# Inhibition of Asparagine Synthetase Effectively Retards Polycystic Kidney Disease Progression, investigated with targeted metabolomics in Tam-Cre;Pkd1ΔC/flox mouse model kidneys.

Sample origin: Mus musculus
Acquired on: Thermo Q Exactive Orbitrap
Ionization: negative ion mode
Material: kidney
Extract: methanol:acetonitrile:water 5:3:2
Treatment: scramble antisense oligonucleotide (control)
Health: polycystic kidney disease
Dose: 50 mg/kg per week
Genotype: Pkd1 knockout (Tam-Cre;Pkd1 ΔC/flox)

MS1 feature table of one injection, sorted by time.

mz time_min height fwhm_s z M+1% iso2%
613.139 0.57 3.6e5 3 - - -
216.909 0.57 3.3e5 2 - - -
467.091 0.57 2.7e5 3 - - -
523.989 0.57 2.7e5 2 - - -
189.004 0.57 2.4e5 4 - - -
424.049 0.57 2.3e5 3 - - -
329.052 0.57 2.2e5 3 - - -
332.031 0.57 2.1e5 3 - - -
236.023 0.57 2.0e5 2 - - -
254.034 0.57 2.0e5 3 - - -
200.056 0.57 2.0e5 4 - - -
247.057 0.57 2.0e5 2 - - -
229.047 0.57 2.0e5 3 - - -
206.961 0.57 1.8e5 2 - - -
69.009 0.57 1.6e5 6 - - -
506.992 0.57 1.6e5 2 - - -
271.057 0.57 1.5e5 5 - - -
186.041 0.57 1.5e5 4 - - -
369.876 0.57 1.4e5 2 - - -
338.066 0.57 1.4e5 4 - - -
156.030 0.57 1.4e5 3 - - -
310.531 0.57 1.3e5 2 - - -
386.095 0.57 1.2e5 3 - - -
447.959 0.57 1.1e5 2 - - -
282.953 0.57 1.0e5 2 - - -
216.051 0.57 9.9e4 4 - - -
330.944 0.57 9.7e4 2 - - -
230.031 0.57 8.6e4 2 - - -
223.046 0.57 6.9e5 4 - - -
78.919 0.57 4.7e5 7 - - -
190.036 0.57 3.7e5 2 - - -
98.964 0.57 2.5e5 2 - - -
262.039 0.57 2.1e5 5 - - -
92.025 0.57 2.0e5 8 - - -
303.943 0.57 1.8e5 3 - - -
120.032 0.57 1.8e5 22 - - -
233.979 0.57 1.6e5 4 - - -
306.568 0.57 1.5e5 3 - - -
403.012 0.57 1.4e5 2 - - -
126.056 0.57 1.2e5 4 - - -
588.075 0.57 1.1e5 3 - - -
194.013 0.57 1.1e5 2 - - -
268.050 0.57 1.0e5 3 - - -
418.953 0.57 9.4e4 2 - - -
131.024 0.57 8.7e4 3 - - -
265.057 0.57 6.8e4 2 - - -
88.988 0.58 4.0e5 4 - - -
98.025 0.58 3.8e5 7 - - -
344.916 0.58 2.3e5 1 - - -
455.050 0.58 2.2e5 2 - - -
72.009 0.58 2.1e5 12 - - -
442.017 0.58 1.2e5 4 - - -
296.045 0.58 1.2e5 2 - - -
305.939 0.58 9.7e4 2 - - -
295.060 0.58 6.7e4 2 - - -
126.965 0.58 6.9e5 16 - - -
268.974 0.58 5.7e5 2 - - -
393.993 0.58 4.8e5 1 - - -
73.030 0.58 4.2e5 4 - - -
220.976 0.58 2.7e5 3 - - -
523.048 0.58 2.5e5 1 - - -
395.988 0.58 2.0e5 1 - - -
203.056 0.58 1.9e5 4 - - -
291.003 0.58 1.9e5 1 - - -
379.977 0.58 1.8e5 1 - - -
106.041 0.58 1.5e5 3 - - -
238.039 0.58 1.1e5 3 - - -
343.067 0.58 9.2e4 3 - - -
319.566 0.58 7.1e4 1 - - -
284.912 0.59 4.7e5 2 - - -
187.025 0.59 3.6e5 4 - - -
422.061 0.59 3.0e5 2 - - -
293.019 0.59 2.3e5 1 - - -
173.045 0.59 9.8e4 2 - - -
158.082 0.59 7.8e4 2 - - -
264.906 0.59 6.9e4 1 - - -
205.072 0.59 3.9e5 3 - - -
558.064 0.59 3.5e5 2 - - -
482.102 0.59 3.2e5 2 - - -
283.914 0.59 2.1e5 2 - - -
286.909 0.59 2.0e5 2 - - -
384.028 0.59 1.9e5 1 - - -
289.033 0.59 1.8e5 3 - - -
248.971 0.59 1.6e5 3 - - -
455.060 0.59 1.6e5 2 - - -
214.072 0.59 1.5e5 2 - - -
309.088 0.59 1.1e5 2 - - -
533.105 0.59 9.7e4 2 - - -
234.044 0.59 9.4e4 3 - - -
194.027 0.59 8.6e4 4 - - -
259.022 0.60 8.1e5 3 - - -
348.087 0.60 6.2e5 2 - - -
289.115 0.60 6.2e5 2 - - -
202.072 0.60 3.0e5 3 - - -
291.012 0.60 1.8e5 2 - - -
231.028 0.60 1.6e5 3 - - -
264.055 0.60 1.5e5 2 - - -
232.083 0.60 1.2e5 2 - - -
648.199 0.60 6.5e5 2 1 30 -
191.014 0.60 6.0e5 3 - - -
